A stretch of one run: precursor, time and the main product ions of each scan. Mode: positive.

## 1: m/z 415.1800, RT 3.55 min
pic 171.0393 / 3; pic 189.0505 / 5; pic 209.0565 / 6; pic 227.0678 / 34; pic 245.0788 / 99; pic 246.0825 / 9; pic 263.0900 / 100; pic 264.0933 / 8; pic 281.1015 / 7; pic 415.1794 / 7

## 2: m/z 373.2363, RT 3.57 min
pic 95.0897 / 16; pic 107.0905 / 11; pic 109.0694 / 11; pic 109.1054 / 86; pic 119.0907 / 21; pic 123.0857 / 14; pic 133.1057 / 18; pic 135.1222 / 100; pic 137.1018 / 33; pic 149.0674 / 14; pic 149.1375 / 13; pic 151.1184 / 17; pic 151.1534 / 30; pic 175.1547 / 46; pic 193.1667 / 85; pic 194.1687 / 12; pic 211.1777 / 86; pic 212.1824 / 11

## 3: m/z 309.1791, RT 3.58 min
pic 123.0856 / 3; pic 137.0620 / 3; pic 153.0007 / 4; pic 245.0791 / 3; pic 289.1519 / 8; pic 291.1652 / 5; pic 307.1645 / 100; pic 309.1795 / 58

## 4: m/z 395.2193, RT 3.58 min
pic 105.0395 / 4; pic 149.0668 / 4; pic 151.0442 / 6; pic 151.0815 / 6; pic 165.0943 / 5; pic 197.0545 / 4; pic 209.0754 / 4; pic 221.1235 / 4; pic 245.0829 / 4; pic 263.0909 / 13; pic 305.1837 / 4; pic 393.1595 / 4; pic 393.2057 / 16; pic 395.2198 / 100

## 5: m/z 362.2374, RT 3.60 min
pic 73.0327 / 8; pic 89.0634 / 27; pic 95.0547 / 6; pic 105.0378 / 75; pic 106.0426 / 11; pic 107.0532 / 14; pic 107.0862 / 8; pic 133.0916 / 16; pic 149.0637 / 9; pic 153.0965 / 6; pic 163.0816 / 100; pic 164.0836 / 11; pic 177.1194 / 7; pic 255.1223 / 7; pic 263.0899 / 7; pic 273.1330 / 17; pic 274.1392 / 7; pic 301.1323 / 7

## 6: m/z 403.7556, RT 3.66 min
pic 87.0479 / 26; pic 89.0635 / 100; pic 97.0688 / 23; pic 133.0908 / 63; pic 137.0677 / 31; pic 144.0855 / 28; pic 149.0636 / 23; pic 153.0984 / 23; pic 161.0720 / 27; pic 163.0818 / 25; pic 174.0773 / 23; pic 177.1198 / 42; pic 207.0634 / 51; pic 233.0772 / 23; pic 251.0923 / 54; pic 277.1060 / 77; pic 381.2097 / 50; pic 381.7167 / 27

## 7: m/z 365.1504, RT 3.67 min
pic 105.0390 / 9; pic 107.0540 / 20; pic 108.0576 / 11; pic 137.1024 / 8; pic 149.0658 / 10; pic 151.0801 / 13; pic 167.0759 / 21; pic 247.0645 / 9; pic 265.0823 / 13; pic 349.2120 / 29; pic 363.1932 / 33; pic 363.2351 / 9; pic 365.1509 / 100

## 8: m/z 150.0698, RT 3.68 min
pic 77.0426 / 17; pic 95.0535 / 26; pic 105.0394 / 100; pic 106.0432 / 9

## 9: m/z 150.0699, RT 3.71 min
pic 77.0430 / 23; pic 95.0538 / 29; pic 105.0399 / 100; pic 106.0434 / 8

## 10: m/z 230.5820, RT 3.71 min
pic 77.0426 / 8; pic 95.0538 / 11; pic 105.0388 / 100; pic 106.0423 / 12; pic 149.0665 / 52; pic 150.0702 / 8; pic 160.9986 / 12; pic 163.0353 / 5; pic 179.0098 / 28; pic 181.0470 / 3; pic 197.0212 / 51; pic 198.0246 / 5; pic 215.0324 / 69; pic 216.0360 / 6

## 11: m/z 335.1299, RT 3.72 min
pic 105.0385 / 93; pic 106.0418 / 6; pic 145.0237 / 8; pic 149.0665 / 21; pic 160.9984 / 10; pic 163.0351 / 21; pic 179.0100 / 23; pic 181.0463 / 17; pic 197.0210 / 42; pic 207.0630 / 16; pic 215.0323 / 64; pic 216.0354 / 5; pic 225.0745 / 10; pic 230.0806 / 100; pic 249.0540 / 8; pic 267.0657 / 37; pic 285.0771 / 54; pic 286.0807 / 7

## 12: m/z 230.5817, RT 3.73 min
pic 77.0428 / 10; pic 95.0537 / 13; pic 105.0388 / 100; pic 106.0420 / 10; pic 149.0664 / 49; pic 150.0695 / 7; pic 160.9979 / 14; pic 163.0343 / 5; pic 179.0094 / 30; pic 181.0468 / 3; pic 197.0207 / 54; pic 198.0237 / 5; pic 215.0320 / 74; pic 216.0356 / 6

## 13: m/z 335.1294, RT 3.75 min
pic 105.0384 / 100; pic 106.0414 / 7; pic 145.0238 / 8; pic 149.0659 / 20; pic 160.9982 / 11; pic 163.0354 / 23; pic 179.0094 / 24; pic 181.0462 / 18; pic 197.0212 / 41; pic 207.0630 / 14; pic 215.0321 / 65; pic 216.0358 / 6; pic 225.0750 / 8; pic 230.0801 / 93; pic 249.0543 / 7; pic 267.0661 / 35; pic 285.0771 / 51; pic 286.0798 / 6

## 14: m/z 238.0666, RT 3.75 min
pic 77.0433 / 6; pic 95.0529 / 17; pic 105.0384 / 100; pic 105.0748 / 5; pic 106.0422 / 6; pic 119.0912 / 9; pic 133.1067 / 8; pic 149.0658 / 29; pic 150.9906 / 40; pic 151.9927 / 6; pic 165.0761 / 5; pic 169.0018 / 20; pic 191.0914 / 12; pic 194.9799 / 4; pic 195.0206 / 5; pic 212.9943 / 17; pic 215.0305 / 7; pic 219.0874 / 13

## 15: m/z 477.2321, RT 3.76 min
pic 197.0675 / 4; pic 199.0835 / 12; pic 211.0841 / 22; pic 213.0997 / 9; pic 223.0849 / 28; pic 224.0887 / 7; pic 225.1007 / 12; pic 233.1022 / 4; pic 237.1009 / 39; pic 238.1056 / 11; pic 251.1167 / 17; pic 261.1379 / 16; pic 262.1409 / 4; pic 265.1516 / 5; pic 279.1496 / 100; pic 280.1537 / 23; pic 297.1613 / 89; pic 298.1646 / 21

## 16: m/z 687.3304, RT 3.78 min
pic 105.0380 / 10; pic 149.0661 / 77; pic 150.0697 / 7; pic 211.1042 / 14; pic 223.0838 / 5; pic 237.1014 / 6; pic 251.1176 / 7; pic 261.1383 / 7; pic 279.1496 / 81; pic 280.1540 / 17; pic 297.1613 / 100; pic 298.1656 / 21; pic 315.1717 / 4

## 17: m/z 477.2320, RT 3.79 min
pic 199.0847 / 15; pic 211.0835 / 24; pic 213.1004 / 12; pic 223.0844 / 30; pic 225.1004 / 13; pic 233.0888 / 31; pic 237.1007 / 44; pic 238.1048 / 12; pic 251.1172 / 16; pic 261.1388 / 17; pic 265.1511 / 34; pic 267.1318 / 79; pic 267.1681 / 20; pic 268.1337 / 11; pic 279.1498 / 90; pic 280.1529 / 20; pic 297.1609 / 100; pic 298.1649 / 24

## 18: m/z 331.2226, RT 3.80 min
pic 105.0382 / 29; pic 149.0663 / 100; pic 150.0695 / 8; pic 215.0342 / 4; pic 285.0755 / 4; pic 329.2040 / 8; pic 331.2227 / 74

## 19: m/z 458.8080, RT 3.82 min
pic 73.0328 / 9; pic 80.0595 / 14; pic 89.0641 / 55; pic 102.0721 / 15; pic 124.0862 / 10; pic 133.0918 / 60; pic 144.0825 / 8; pic 146.0983 / 9; pic 149.0663 / 12; pic 177.1206 / 32; pic 232.0834 / 9; pic 233.0888 / 100; pic 234.0919 / 12; pic 247.0689 / 23; pic 249.1565 / 9; pic 251.1393 / 13; pic 251.1737 / 42; pic 252.1755 / 7

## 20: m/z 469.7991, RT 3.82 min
pic 89.0635 / 81; pic 102.0706 / 24; pic 131.0904 / 41; pic 133.0917 / 70; pic 144.0838 / 27; pic 145.1072 / 21; pic 177.1200 / 61; pic 213.1744 / 20; pic 221.1451 / 27; pic 233.0896 / 58; pic 261.1205 / 98; pic 335.2520 / 26; pic 353.2616 / 49; pic 355.2771 / 100; pic 356.2776 / 24; pic 371.2695 / 30; pic 467.2418 / 20; pic 467.2810 / 51

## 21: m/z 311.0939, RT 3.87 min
pic 92.0539 / 23; pic 108.0491 / 37; pic 125.0637 / 3; pic 127.0559 / 4; pic 141.0592 / 4; pic 154.0677 / 11; pic 155.0755 / 8; pic 156.0182 / 40; pic 156.0835 / 100; pic 157.0865 / 6; pic 173.0659 / 8; pic 218.0321 / 8; pic 230.0895 / 4; pic 245.1136 / 11; pic 311.0940 / 16

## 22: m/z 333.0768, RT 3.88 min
pic 105.0383 / 25; pic 149.0662 / 100; pic 150.0692 / 7; pic 197.0196 / 6; pic 215.0318 / 6; pic 285.0796 / 4; pic 333.0728 / 4

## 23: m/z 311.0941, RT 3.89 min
pic 92.0539 / 25; pic 108.0492 / 41; pic 110.0648 / 4; pic 125.0636 / 3; pic 127.0556 / 4; pic 141.0596 / 4; pic 154.0678 / 11; pic 155.0749 / 8; pic 156.0181 / 37; pic 156.0835 / 100; pic 157.0866 / 6; pic 173.0656 / 8; pic 218.0321 / 7; pic 230.0891 / 5; pic 245.1141 / 10; pic 311.0943 / 15

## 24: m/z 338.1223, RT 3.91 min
pic 95.0898 / 7; pic 105.0369 / 20; pic 111.0862 / 7; pic 151.1159 / 7; pic 160.9991 / 10; pic 163.0853 / 10; pic 173.1067 / 9; pic 179.0086 / 29; pic 181.0458 / 7; pic 197.0212 / 54; pic 215.0317 / 100; pic 216.0348 / 8; pic 249.0540 / 7; pic 267.0624 / 12; pic 285.0753 / 27; pic 335.1950 / 22; pic 336.2002 / 41; pic 338.1228 / 22

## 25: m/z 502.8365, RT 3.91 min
pic 80.0571 / 10; pic 87.0472 / 12; pic 89.0644 / 85; pic 102.0732 / 19; pic 124.0853 / 17; pic 133.0922 / 100; pic 166.0957 / 10; pic 177.1205 / 49; pic 215.0345 / 11; pic 233.0859 / 16; pic 267.0653 / 18; pic 277.1130 / 16; pic 278.1172 / 10; pic 285.0806 / 19; pic 293.1430 / 11; pic 295.0632 / 16; pic 313.0710 / 17; pic 501.2695 / 14

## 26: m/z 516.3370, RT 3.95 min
pic 73.0312 / 14; pic 80.0587 / 16; pic 89.0638 / 73; pic 102.0720 / 21; pic 109.1057 / 14; pic 124.0862 / 18; pic 126.0266 / 28; pic 133.0916 / 65; pic 135.1223 / 10; pic 177.1179 / 16; pic 193.1659 / 18; pic 211.1792 / 20; pic 227.1518 / 10; pic 233.0883 / 18; pic 305.1475 / 100; pic 306.1496 / 22; pic 337.2684 / 13; pic 462.2881 / 21

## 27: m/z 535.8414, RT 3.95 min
pic 87.0494 / 11; pic 89.0638 / 39; pic 121.1058 / 9; pic 124.0866 / 12; pic 126.0286 / 9; pic 133.0915 / 100; pic 144.0842 / 17; pic 146.0974 / 11; pic 166.0965 / 23; pic 177.1198 / 54; pic 221.1481 / 15; pic 233.0860 / 9; pic 251.0932 / 9; pic 277.1112 / 11; pic 323.1575 / 10; pic 323.1987 / 8; pic 325.1392 / 9; pic 533.3173 / 14

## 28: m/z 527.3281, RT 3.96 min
pic 87.0484 / 12; pic 89.0642 / 77; pic 102.0726 / 12; pic 124.0863 / 22; pic 126.0272 / 15; pic 133.0920 / 100; pic 146.1009 / 11; pic 147.1227 / 11; pic 149.0670 / 10; pic 155.1059 / 12; pic 177.1198 / 54; pic 197.1412 / 9; pic 295.2178 / 12; pic 305.1491 / 17; pic 317.1486 / 9; pic 319.1685 / 11; pic 321.1867 / 11; pic 525.3251 / 12

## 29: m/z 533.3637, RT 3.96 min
pic 89.0645 / 56; pic 126.0286 / 16; pic 133.0914 / 100; pic 144.0837 / 16; pic 177.1195 / 40; pic 233.0882 / 21; pic 277.1104 / 17; pic 295.2141 / 26; pic 305.1494 / 44; pic 313.2302 / 40; pic 323.1598 / 16; pic 331.2431 / 31; pic 335.2477 / 30; pic 435.2363 / 24; pic 438.2966 / 24; pic 452.2639 / 41; pic 456.3127 / 16; pic 462.2853 / 20

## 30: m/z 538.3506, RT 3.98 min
pic 73.0327 / 12; pic 80.0571 / 11; pic 89.0644 / 74; pic 102.0716 / 30; pic 111.0792 / 7; pic 124.0864 / 37; pic 133.0917 / 100; pic 134.0950 / 10; pic 146.0998 / 10; pic 148.0102 / 15; pic 155.1085 / 9; pic 177.1189 / 28; pic 233.0876 / 7; pic 281.1460 / 8; pic 325.1433 / 27; pic 337.1172 / 25; pic 438.2938 / 9; pic 535.3088 / 17

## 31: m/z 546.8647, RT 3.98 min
pic 89.0639 / 21; pic 102.0713 / 3; pic 133.0923 / 22; pic 144.0844 / 4; pic 155.1066 / 3; pic 177.1194 / 9; pic 221.1509 / 3; pic 233.0892 / 13; pic 335.1963 / 4; pic 337.1188 / 100; pic 338.1229 / 15; pic 545.3101 / 5

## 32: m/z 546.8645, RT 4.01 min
pic 89.0639 / 6; pic 133.0918 / 9; pic 177.1203 / 3; pic 233.0878 / 17; pic 335.1946 / 3; pic 337.1198 / 100; pic 338.1217 / 18

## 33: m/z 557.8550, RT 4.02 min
pic 73.0323 / 16; pic 80.0601 / 9; pic 87.0483 / 10; pic 89.0639 / 81; pic 102.0726 / 29; pic 113.0652 / 7; pic 124.0884 / 27; pic 133.0912 / 100; pic 146.1007 / 14; pic 149.0648 / 16; pic 177.1203 / 40; pic 221.1451 / 7; pic 233.0885 / 9; pic 277.1092 / 8; pic 337.1189 / 9; pic 349.1782 / 13; pic 350.1819 / 8; pic 555.2718 / 8

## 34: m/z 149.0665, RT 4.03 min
pic 77.0430 / 18; pic 95.0536 / 29; pic 105.0398 / 100; pic 106.0425 / 7; pic 149.0661 / 17

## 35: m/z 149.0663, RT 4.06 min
pic 77.0426 / 27; pic 95.0536 / 34; pic 105.0402 / 100; pic 106.0472 / 5; pic 149.0663 / 16

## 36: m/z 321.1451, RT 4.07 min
pic 95.0891 / 3; pic 105.0375 / 5; pic 107.0901 / 3; pic 109.0697 / 4; pic 133.1055 / 3; pic 145.0737 / 4; pic 151.0798 / 3; pic 159.1236 / 3; pic 175.0827 / 3; pic 179.0093 / 4; pic 215.0312 / 6; pic 305.1914 / 4; pic 319.1296 / 3; pic 319.1663 / 4; pic 319.2098 / 3; pic 321.1448 / 100

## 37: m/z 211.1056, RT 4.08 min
pic 77.0430 / 5; pic 95.0541 / 11; pic 105.0389 / 100; pic 106.0427 / 7; pic 149.0666 / 44; pic 150.0699 / 4

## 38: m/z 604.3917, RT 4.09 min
pic 87.0484 / 10; pic 89.0636 / 70; pic 102.0733 / 29; pic 124.0878 / 27; pic 133.0917 / 100; pic 134.0956 / 12; pic 144.0847 / 10; pic 146.0998 / 13; pic 155.1063 / 19; pic 177.1203 / 33; pic 221.1482 / 11; pic 285.0833 / 6; pic 291.1701 / 7; pic 337.1191 / 20; pic 365.1505 / 13; pic 391.1944 / 8; pic 395.2150 / 7; pic 601.3484 / 11

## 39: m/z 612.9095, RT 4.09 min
pic 87.0487 / 11; pic 89.0644 / 48; pic 102.0691 / 6; pic 107.0548 / 8; pic 124.0867 / 7; pic 133.0553 / 8; pic 133.0923 / 100; pic 144.0844 / 16; pic 146.1012 / 8; pic 155.1089 / 9; pic 166.0961 / 6; pic 177.1203 / 47; pic 221.1469 / 19; pic 265.1743 / 6; pic 281.1645 / 7; pic 283.1782 / 8; pic 337.1190 / 12; pic 611.3514 / 23

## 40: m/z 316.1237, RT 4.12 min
pic 105.0388 / 37; pic 106.0414 / 4; pic 149.0668 / 100; pic 150.0705 / 10

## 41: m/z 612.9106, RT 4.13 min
pic 89.0641 / 16; pic 115.0435 / 12; pic 133.0905 / 22; pic 167.0785 / 11; pic 177.1189 / 16; pic 211.0837 / 19; pic 281.1679 / 100; pic 282.1736 / 18; pic 299.1838 / 15; pic 301.1196 / 12; pic 303.1397 / 15; pic 305.1682 / 13; pic 316.1201 / 11; pic 323.1778 / 15; pic 337.1224 / 22; pic 347.1726 / 13; pic 609.3506 / 11; pic 611.3724 / 39

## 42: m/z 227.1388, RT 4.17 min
pic 79.0591 / 18; pic 81.0755 / 25; pic 91.0583 / 24; pic 93.0754 / 21; pic 95.0546 / 43; pic 95.0889 / 30; pic 99.0489 / 15; pic 105.0392 / 100; pic 105.0749 / 21; pic 107.0912 / 25; pic 109.0690 / 13; pic 119.0548 / 15; pic 121.1071 / 13; pic 123.0844 / 19; pic 135.1236 / 36; pic 145.1085 / 39; pic 149.0672 / 90; pic 163.1210 / 42

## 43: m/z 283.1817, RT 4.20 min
pic 77.0418 / 5; pic 95.0877 / 6; pic 105.0422 / 7; pic 105.0740 / 5; pic 107.0537 / 100; pic 108.0579 / 14; pic 131.0898 / 7; pic 133.0702 / 9; pic 135.0845 / 6; pic 147.0492 / 12; pic 147.0879 / 9; pic 149.0671 / 7; pic 179.0100 / 9; pic 197.0214 / 11; pic 201.0913 / 6; pic 215.0298 / 13; pic 247.0939 / 6; pic 281.1895 / 8

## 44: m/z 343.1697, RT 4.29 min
pic 95.0898 / 8; pic 97.0689 / 5; pic 99.0495 / 6; pic 105.0387 / 91; pic 106.0422 / 9; pic 109.1051 / 7; pic 123.0859 / 10; pic 127.1188 / 8; pic 133.1067 / 5; pic 141.0974 / 6; pic 149.1032 / 9; pic 155.1147 / 5; pic 161.1040 / 5; pic 163.0831 / 100; pic 163.1192 / 6; pic 164.0870 / 9; pic 189.1349 / 7; pic 211.1763 / 6

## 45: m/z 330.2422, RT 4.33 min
pic 95.0901 / 3; pic 105.0386 / 21; pic 121.1078 / 4; pic 125.0652 / 15; pic 127.1177 / 6; pic 149.0666 / 100; pic 150.0701 / 7; pic 155.1105 / 3; pic 163.1190 / 6; pic 181.1313 / 5; pic 191.1163 / 6; pic 209.1267 / 38; pic 210.1322 / 5; pic 277.1917 / 5; pic 295.2038 / 5

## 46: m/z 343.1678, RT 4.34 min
pic 95.0532 / 6; pic 95.0893 / 7; pic 105.0385 / 100; pic 105.0761 / 6; pic 106.0418 / 7; pic 107.0904 / 8; pic 119.0902 / 6; pic 125.1006 / 6; pic 127.1187 / 7; pic 131.0924 / 8; pic 135.0860 / 7; pic 137.0647 / 10; pic 137.1010 / 8; pic 149.1018 / 10; pic 155.1136 / 7; pic 163.0827 / 97; pic 164.0867 / 8; pic 275.2117 / 6

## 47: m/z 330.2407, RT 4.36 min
pic 95.0900 / 3; pic 105.0382 / 26; pic 121.1059 / 4; pic 125.0653 / 13; pic 127.1173 / 6; pic 149.0658 / 100; pic 150.0695 / 6; pic 163.1183 / 6; pic 181.1297 / 5; pic 191.1138 / 7; pic 209.1262 / 29; pic 210.1310 / 3

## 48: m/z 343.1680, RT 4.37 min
pic 93.0752 / 5; pic 95.0908 / 5; pic 105.0381 / 100; pic 107.0909 / 7; pic 109.1060 / 6; pic 111.0857 / 4; pic 123.0850 / 7; pic 125.1001 / 9; pic 127.1183 / 5; pic 131.0901 / 16; pic 137.0647 / 4; pic 137.1024 / 5; pic 149.1016 / 19; pic 151.1190 / 6; pic 163.0822 / 98; pic 165.1345 / 4; pic 177.1329 / 4; pic 189.1375 / 5

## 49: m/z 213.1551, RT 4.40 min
pic 77.0429 / 7; pic 95.0533 / 13; pic 105.0382 / 100; pic 106.0423 / 10; pic 149.0657 / 50; pic 150.0694 / 7

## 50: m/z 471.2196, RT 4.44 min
pic 107.0534 / 9; pic 133.0701 / 15; pic 137.0652 / 19; pic 147.0866 / 8; pic 161.0660 / 22; pic 162.0740 / 29; pic 163.0809 / 11; pic 185.1033 / 8; pic 229.0948 / 11; pic 233.0877 / 14; pic 235.0847 / 25; pic 249.1369 / 9; pic 255.1114 / 10; pic 261.1200 / 37; pic 267.1123 / 16; pic 277.1331 / 13; pic 309.1608 / 100; pic 310.1638 / 22

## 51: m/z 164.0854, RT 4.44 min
pic 77.0425 / 19; pic 95.0533 / 28; pic 105.0391 / 100; pic 106.0438 / 6

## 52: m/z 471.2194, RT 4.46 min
pic 107.0524 / 9; pic 133.0702 / 18; pic 137.0649 / 23; pic 147.0495 / 8; pic 161.0663 / 22; pic 162.0732 / 32; pic 163.0806 / 10; pic 185.1027 / 10; pic 229.0943 / 12; pic 233.0867 / 16; pic 235.0832 / 26; pic 236.0870 / 7; pic 255.1130 / 11; pic 261.1201 / 35; pic 267.1119 / 18; pic 277.1333 / 13; pic 309.1601 / 100; pic 310.1630 / 21

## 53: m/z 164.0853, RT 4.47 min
pic 77.0427 / 19; pic 95.0535 / 32; pic 96.0561 / 4; pic 105.0393 / 100; pic 106.0417 / 8

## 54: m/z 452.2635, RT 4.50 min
pic 105.0741 / 18; pic 147.1202 / 21; pic 149.1009 / 24; pic 159.1254 / 31; pic 163.0806 / 40; pic 211.1557 / 25; pic 251.1894 / 22; pic 253.2029 / 28; pic 277.2038 / 24; pic 295.2177 / 100; pic 296.2215 / 34; pic 327.1884 / 18; pic 335.1990 / 17; pic 416.2426 / 17; pic 435.2324 / 18; pic 449.2678 / 60; pic 450.2689 / 23; pic 452.2569 / 19

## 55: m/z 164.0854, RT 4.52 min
pic 77.0425 / 21; pic 95.0531 / 31; pic 105.0392 / 100; pic 106.0429 / 7

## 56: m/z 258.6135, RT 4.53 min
pic 95.0529 / 5; pic 105.0382 / 100; pic 106.0412 / 11; pic 160.9979 / 13; pic 163.0823 / 34; pic 164.0854 / 5; pic 179.0083 / 26; pic 191.0659 / 3; pic 197.0201 / 53; pic 198.0237 / 4; pic 211.0357 / 5; pic 215.0312 / 77; pic 216.0350 / 7; pic 229.0476 / 4; pic 233.0441 / 5

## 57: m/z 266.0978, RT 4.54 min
pic 77.0426 / 6; pic 95.0532 / 11; pic 105.0383 / 100; pic 106.0443 / 8; pic 130.9844 / 15; pic 148.9956 / 22; pic 150.9902 / 80; pic 151.9929 / 11; pic 163.0814 / 17; pic 164.9764 / 8; pic 169.0007 / 41; pic 182.9796 / 7; pic 191.0228 / 12; pic 200.9949 / 7; pic 209.0361 / 38; pic 212.9920 / 13; pic 231.0063 / 11; pic 253.0256 / 44

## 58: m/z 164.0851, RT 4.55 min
pic 77.0422 / 22; pic 95.0532 / 32; pic 105.0393 / 100; pic 106.0429 / 7

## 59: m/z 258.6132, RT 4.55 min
pic 77.0425 / 4; pic 95.0537 / 6; pic 105.0378 / 100; pic 106.0414 / 11; pic 133.0221 / 4; pic 160.9971 / 14; pic 163.0815 / 31; pic 164.0857 / 4; pic 179.0081 / 30; pic 180.0120 / 3; pic 191.0654 / 3; pic 197.0197 / 59; pic 198.0245 / 6; pic 211.0357 / 6; pic 215.0309 / 88; pic 216.0346 / 6; pic 229.0473 / 5; pic 233.0418 / 5

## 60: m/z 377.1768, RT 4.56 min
pic 105.0377 / 34; pic 160.9974 / 5; pic 163.0816 / 3; pic 179.0080 / 12; pic 191.0663 / 7; pic 197.0195 / 23; pic 209.0781 / 7; pic 215.0313 / 38; pic 249.1108 / 3; pic 258.1115 / 100; pic 259.1141 / 4; pic 267.1222 / 3; pic 295.0967 / 17; pic 313.1072 / 23

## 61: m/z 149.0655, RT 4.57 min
pic 77.0428 / 25; pic 95.0525 / 33; pic 105.0385 / 100; pic 106.0422 / 11; pic 149.0654 / 12

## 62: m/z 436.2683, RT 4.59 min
pic 105.0368 / 15; pic 122.0321 / 19; pic 133.1068 / 16; pic 147.1218 / 20; pic 157.0899 / 20; pic 159.1221 / 29; pic 161.1377 / 24; pic 213.1192 / 16; pic 227.1350 / 40; pic 231.1335 / 16; pic 245.1492 / 33; pic 253.2082 / 17; pic 279.2217 / 45; pic 297.2322 / 100; pic 298.2344 / 24; pic 315.2431 / 50; pic 419.2394 / 32; pic 433.2770 / 18

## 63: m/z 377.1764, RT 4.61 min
pic 105.0377 / 22; pic 145.0758 / 8; pic 160.9979 / 10; pic 179.0088 / 24; pic 191.0670 / 11; pic 197.0202 / 42; pic 197.0912 / 21; pic 206.0962 / 12; pic 209.0764 / 12; pic 215.0311 / 66; pic 216.0333 / 5; pic 255.0634 / 5; pic 258.1114 / 100; pic 259.1146 / 5; pic 277.0855 / 9; pic 295.0969 / 49; pic 296.0999 / 7; pic 313.1079 / 25

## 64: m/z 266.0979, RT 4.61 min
pic 95.0540 / 9; pic 105.0373 / 48; pic 126.9881 / 8; pic 130.9828 / 7; pic 132.9783 / 14; pic 148.9936 / 17; pic 150.9901 / 100; pic 151.9918 / 8; pic 154.9814 / 7; pic 169.0010 / 55; pic 182.9849 / 6; pic 194.9808 / 11; pic 205.0227 / 7; pic 209.0347 / 33; pic 212.9930 / 47; pic 231.0065 / 10; pic 235.0155 / 7; pic 253.0277 / 30

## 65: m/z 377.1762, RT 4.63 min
pic 105.0377 / 23; pic 145.0758 / 10; pic 160.9975 / 10; pic 179.0085 / 25; pic 191.0667 / 12; pic 197.0197 / 44; pic 197.0911 / 23; pic 206.0958 / 13; pic 209.0769 / 12; pic 215.0309 / 68; pic 216.0341 / 6; pic 233.0426 / 4; pic 258.1114 / 100; pic 277.0855 / 9; pic 295.0964 / 54; pic 296.1003 / 7; pic 313.1077 / 30; pic 314.1111 / 5

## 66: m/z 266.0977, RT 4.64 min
pic 95.0530 / 6; pic 105.0384 / 38; pic 130.9843 / 10; pic 132.9783 / 6; pic 134.9959 / 6; pic 148.9955 / 10; pic 150.9898 / 100; pic 151.9920 / 7; pic 163.0823 / 8; pic 169.0011 / 43; pic 191.0249 / 6; pic 194.9801 / 8; pic 207.0410 / 8; pic 209.0340 / 23; pic 212.9926 / 28; pic 215.0318 / 5; pic 231.0003 / 7; pic 253.0256 / 36

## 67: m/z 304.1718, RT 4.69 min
pic 105.0372 / 43; pic 160.9985 / 18; pic 179.0071 / 35; pic 191.0663 / 11; pic 197.0173 / 74; pic 209.0774 / 10; pic 213.0863 / 11; pic 215.0295 / 100; pic 229.0828 / 10; pic 231.0983 / 23; pic 247.0927 / 17; pic 251.1035 / 16; pic 253.1203 / 12; pic 269.1147 / 64; pic 270.1195 / 10; pic 271.1279 / 11; pic 287.1269 / 79; pic 295.0942 / 13

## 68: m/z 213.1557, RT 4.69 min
pic 67.0579 / 4; pic 77.0423 / 7; pic 79.0580 / 5; pic 81.0733 / 9; pic 91.0572 / 7; pic 93.0725 / 6; pic 95.0522 / 16; pic 95.0894 / 3; pic 105.0377 / 100; pic 105.0731 / 5; pic 106.0418 / 9; pic 107.0886 / 7; pic 131.0898 / 4; pic 133.1049 / 5; pic 135.1221 / 5; pic 149.0652 / 52; pic 149.1374 / 3; pic 150.0675 / 6

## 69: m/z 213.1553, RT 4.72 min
pic 77.0414 / 5; pic 81.0738 / 6; pic 95.0519 / 11; pic 105.0370 / 100; pic 106.0406 / 4; pic 149.0644 / 43; pic 150.0682 / 5

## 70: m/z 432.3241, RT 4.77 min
pic 89.0630 / 4; pic 105.0367 / 10; pic 107.0882 / 4; pic 115.0441 / 4; pic 119.0891 / 4; pic 133.1056 / 7; pic 147.1199 / 6; pic 149.0639 / 100; pic 150.0662 / 6; pic 157.1061 / 4; pic 159.0699 / 5; pic 175.1168 / 19; pic 193.0908 / 6; pic 235.1397 / 32; pic 236.1453 / 4; pic 321.2656 / 8; pic 339.2772 / 10; pic 414.3123 / 10

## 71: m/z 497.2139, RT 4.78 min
pic 117.0732 / 7; pic 133.1062 / 4; pic 175.1166 / 7; pic 259.1017 / 78; pic 260.1047 / 11; pic 261.1173 / 100; pic 262.1214 / 12; pic 317.1461 / 6; pic 377.1676 / 12; pic 437.1910 / 17; pic 438.1940 / 5; pic 497.2128 / 18

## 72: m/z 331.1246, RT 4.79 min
pic 79.0572 / 3; pic 95.0506 / 4; pic 95.0878 / 3; pic 97.0681 / 6; pic 105.0367 / 34; pic 106.0400 / 3; pic 123.0869 / 5; pic 141.0935 / 4; pic 149.0639 / 100; pic 150.0683 / 8; pic 331.1240 / 40

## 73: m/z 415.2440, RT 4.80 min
pic 79.0571 / 10; pic 83.0889 / 17; pic 97.1044 / 60; pic 105.0361 / 13; pic 107.0888 / 19; pic 111.0850 / 10; pic 125.0996 / 100; pic 126.1032 / 13; pic 135.0843 / 17; pic 149.0636 / 43; pic 153.0938 / 11; pic 171.1058 / 40; pic 175.1155 / 12; pic 189.1185 / 67; pic 227.1339 / 48; pic 259.1009 / 12; pic 261.1159 / 28; pic 415.2461 / 42

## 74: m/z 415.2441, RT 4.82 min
pic 79.0566 / 8; pic 83.0882 / 19; pic 93.0739 / 7; pic 97.1046 / 50; pic 105.0363 / 14; pic 107.0885 / 20; pic 125.0997 / 100; pic 126.1031 / 7; pic 131.0895 / 6; pic 133.1041 / 9; pic 135.0835 / 11; pic 149.0647 / 21; pic 171.1073 / 30; pic 189.1171 / 43; pic 227.1351 / 27; pic 259.1013 / 7; pic 261.1171 / 24; pic 415.2450 / 24

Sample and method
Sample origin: Homo sapiens
Acquired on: maXis
Study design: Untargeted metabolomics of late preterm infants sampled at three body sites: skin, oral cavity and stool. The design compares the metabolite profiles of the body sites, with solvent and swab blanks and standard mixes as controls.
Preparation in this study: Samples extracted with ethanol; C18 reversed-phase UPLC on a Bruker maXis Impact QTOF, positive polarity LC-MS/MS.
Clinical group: healthy late preterm infant
Material: feces
Method: C18 RP-UPLC maXis Impact positive mode
